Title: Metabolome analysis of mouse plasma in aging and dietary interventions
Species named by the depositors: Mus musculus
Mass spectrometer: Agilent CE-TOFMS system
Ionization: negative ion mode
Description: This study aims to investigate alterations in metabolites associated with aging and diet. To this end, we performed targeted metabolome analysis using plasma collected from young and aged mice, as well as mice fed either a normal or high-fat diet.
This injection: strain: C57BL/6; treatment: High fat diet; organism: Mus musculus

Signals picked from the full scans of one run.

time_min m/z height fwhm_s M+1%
25.95 137.048 1.9e3 19 -
25.95 94.990 1.6e3 11 -
25.96 92.314 3.3e3 19 -
25.96 77.023 1.7e3 7 -
25.98 92.163 5.6e3 9 -
25.98 62.028 2.3e3 15 -
25.98 72.993 1.5e3 76 -
25.99 118.578 1.8e3 9 -
25.99 61.683 1.5e3 5 -
25.99 666.025 1.4e3 134 -
26.00 77.993 3.6e3 4 -
26.00 118.477 1.8e3 10 -
26.00 118.686 1.8e3 5 -
26.01 92.133 1.1e4 9 -
26.01 92.219 4.4e3 7 -
26.01 121.176 2.5e3 11 -
26.01 92.498 2.0e3 6 -
26.02 61.705 1.6e3 8 -
26.04 92.560 1.7e3 4 -
26.05 120.326 5.1e3 6 -
26.05 60.465 4.2e3 9 -
26.05 118.148 1.9e3 3 -
26.05 121.670 1.7e3 6 -
26.05 61.674 1.5e3 8 -
26.06 121.548 1.7e3 5 -
26.06 61.656 1.6e3 5 -
26.09 120.696 3.2e3 4 -
26.09 118.426 2.0e3 5 -
26.09 61.364 2.0e3 7 -
26.10 59.901 8.5e3 4 -
26.11 119.969 6.8e3 5 -
26.11 61.090 3.0e3 19 -
26.11 96.974 1.7e3 191 -
26.13 60.773 2.9e3 7 -
26.13 61.400 2.0e3 7 -
26.13 155.004 1.9e3 25 -
26.13 150.043 1.5e3 27 -
26.16 120.486 4.0e3 6 -
26.17 60.166 6.8e3 13 -
26.17 60.546 3.7e3 7 -
26.18 60.813 2.8e3 8 -
26.19 60.185 6.7e3 18 -
26.19 77.995 3.9e3 18 -
26.19 60.836 2.9e3 5 -
26.23 58.937 4.5e3 4 -
26.23 61.505 1.8e3 7 -
26.23 61.655 1.7e3 6 -
26.24 120.511 3.9e3 4 -
26.24 61.674 1.6e3 5 -
26.25 118.832 1.6e3 3 -
26.26 60.121 8.6e3 6 -
26.26 118.965 1.8e3 6 -
26.26 118.794 1.6e3 5 -
26.26 94.992 1.6e3 28 -
26.28 92.191 4.8e3 34 -
26.28 344.984 1.5e3 7 -
26.29 58.705 4.3e3 5 -
26.30 60.954 2.5e3 3 -
26.30 118.927 1.8e3 7 -
26.33 58.767 4.3e3 5 -
26.33 123.994 1.7e3 5 -
26.33 124.034 1.4e3 3 -
26.34 61.345 2.0e3 7 -
26.34 137.044 1.9e3 7 -
26.36 60.800 3.1e3 7 -
26.38 60.713 3.1e3 5 -
26.38 92.560 1.6e3 7 -
26.39 120.908 2.7e3 6 -
26.41 60.166 6.8e3 3 -
26.41 121.522 1.8e3 5 -
26.43 119.746 1.1e4 9 -
26.43 59.959 7.4e3 5 -
26.43 60.591 3.5e3 7 -
26.44 119.861 7.6e3 5 -
26.45 194.984 3.4e3 70 -
26.45 118.186 2.0e3 5 -
26.45 118.010 1.7e3 8 -
26.45 77.024 1.6e3 5 -
26.46 120.345 4.9e3 5 -
26.46 60.954 2.4e3 5 -
26.46 91.036 1.9e3 6 -
26.47 60.094 1.0e4 9 -
26.47 60.927 2.6e3 7 -
26.47 118.376 1.9e3 5 -
26.47 106.021 1.7e3 21 -
26.47 118.870 1.6e3 13 -
26.48 60.284 5.5e3 9 -
26.48 61.619 1.6e3 8 -
26.48 62.071 1.5e3 6 -
26.49 60.392 4.7e3 3 -
26.49 61.418 1.7e3 5 -
26.49 121.766 1.4e3 7 -
26.50 155.004 1.9e3 11 -
26.50 118.686 1.6e3 8 -
26.51 94.015 5.2e3 353 -
26.51 92.191 4.8e3 10 -
26.53 121.779 1.5e3 11 -
26.54 120.409 4.3e3 5 -
26.54 137.044 1.7e3 7 -
26.55 61.528 1.7e3 6 -
26.56 119.791 9.9e3 7 -
26.58 58.714 4.2e3 5 -
26.58 61.190 2.4e3 5 -
26.58 121.503 1.7e3 3 -
26.59 120.281 5.5e3 6 -
26.59 58.785 4.0e3 5 -
26.59 122.042 2.6e3 6 -
26.59 124.036 1.6e3 8 -
26.60 58.896 4.3e3 4 -
26.60 61.113 2.9e3 9 -
26.60 65.998 1.5e3 53 -
26.62 92.672 1.5e3 7 -
26.65 58.803 4.2e3 5 -
26.65 60.528 3.9e3 6 -
26.65 137.048 1.8e3 22 -
26.65 106.021 1.6e3 25 -
26.66 119.937 6.8e3 4 -
26.66 60.873 2.6e3 7 -
26.67 92.404 2.6e3 9 -
26.68 118.750 1.6e3 6 -
26.69 120.313 4.9e3 5 -
26.70 60.293 5.5e3 8 -
26.70 60.664 3.5e3 6 -
26.70 144.991 2.9e3 23 -
26.70 121.728 1.5e3 6 -
26.72 121.882 1.4e3 7 -
26.74 120.384 4.6e3 9 -
26.74 91.034 1.6e3 6 -
26.75 61.642 1.6e3 6 -
26.76 120.174 7.5e3 17 -
26.77 62.027 2.5e3 5 -
26.77 123.990 1.9e3 27 -
26.77 118.528 1.7e3 5 -
26.79 60.900 2.6e3 8 -
26.79 96.974 1.6e3 37 -
26.80 59.882 8.6e3 5 -
26.80 120.728 3.0e3 4 -
26.80 92.526 1.9e3 8 -
26.83 58.972 4.2e3 10 -
26.83 118.896 1.7e3 7 -
26.84 92.133 1.1e4 29 -
26.84 121.381 2.0e3 3 -
26.84 137.044 1.5e3 5 -
26.85 60.555 3.7e3 6 -
26.85 121.214 2.3e3 3 -
26.87 58.749 4.2e3 6 -
26.87 118.933 1.8e3 8 -
26.88 60.510 4.0e3 7 -
26.88 61.436 1.8e3 3 -
26.88 61.505 1.7e3 3 -
26.89 121.170 2.4e3 7 -
26.89 61.222 2.3e3 7 -
26.89 77.023 1.7e3 5 -
26.90 59.945 7.4e3 4 -
26.90 120.173 7.2e3 4 -
26.90 120.920 2.5e3 14 -
26.92 60.185 6.9e3 31 -
26.92 61.646 1.5e3 4 -
26.94 61.090 3.0e3 10 -
26.94 137.048 1.9e3 9 -
26.95 60.297 5.4e3 8 -
26.96 60.338 5.2e3 6 -
26.96 61.113 2.7e3 5 -
26.96 123.990 1.6e3 9 -
26.97 60.501 4.2e3 7 -
26.97 92.314 3.3e3 3 -
26.97 194.989 3.2e3 4 -
26.97 92.430 2.6e3 6 -
26.97 61.290 2.1e3 5 -
26.97 118.375 1.7e3 6 -
26.98 118.451 1.8e3 6 -
26.98 118.350 1.8e3 5 -
26.99 121.715 1.5e3 6 -
27.00 119.650 1.2e4 7 -
27.00 58.937 4.5e3 15 -
27.00 144.991 3.0e3 10 -
27.02 120.211 6.1e3 7 -
27.02 58.972 4.3e3 5 -
27.03 92.219 4.6e3 9 -
27.03 60.709 3.2e3 3 -
27.03 94.992 1.7e3 29 -
27.04 118.933 1.7e3 6 -
27.05 121.496 1.9e3 3 -
27.06 59.824 9.7e3 11 -
27.06 60.166 7.1e3 6 -
27.07 58.896 4.1e3 8 -
27.07 120.594 3.5e3 8 -
27.07 61.628 1.6e3 7 -
27.07 92.638 1.4e3 7 -
27.08 121.265 2.3e3 4 -
27.08 118.085 1.8e3 7 -
27.08 91.035 1.7e3 17 -
27.09 120.332 5.0e3 6 -
27.09 60.899 2.5e3 4 -
27.11 120.173 7.6e3 7 -
27.11 137.048 1.9e3 25 -
27.11 61.482 1.9e3 5 -
27.11 92.560 1.7e3 6 -
27.12 58.763 4.3e3 4 -
27.12 120.703 3.0e3 4 -
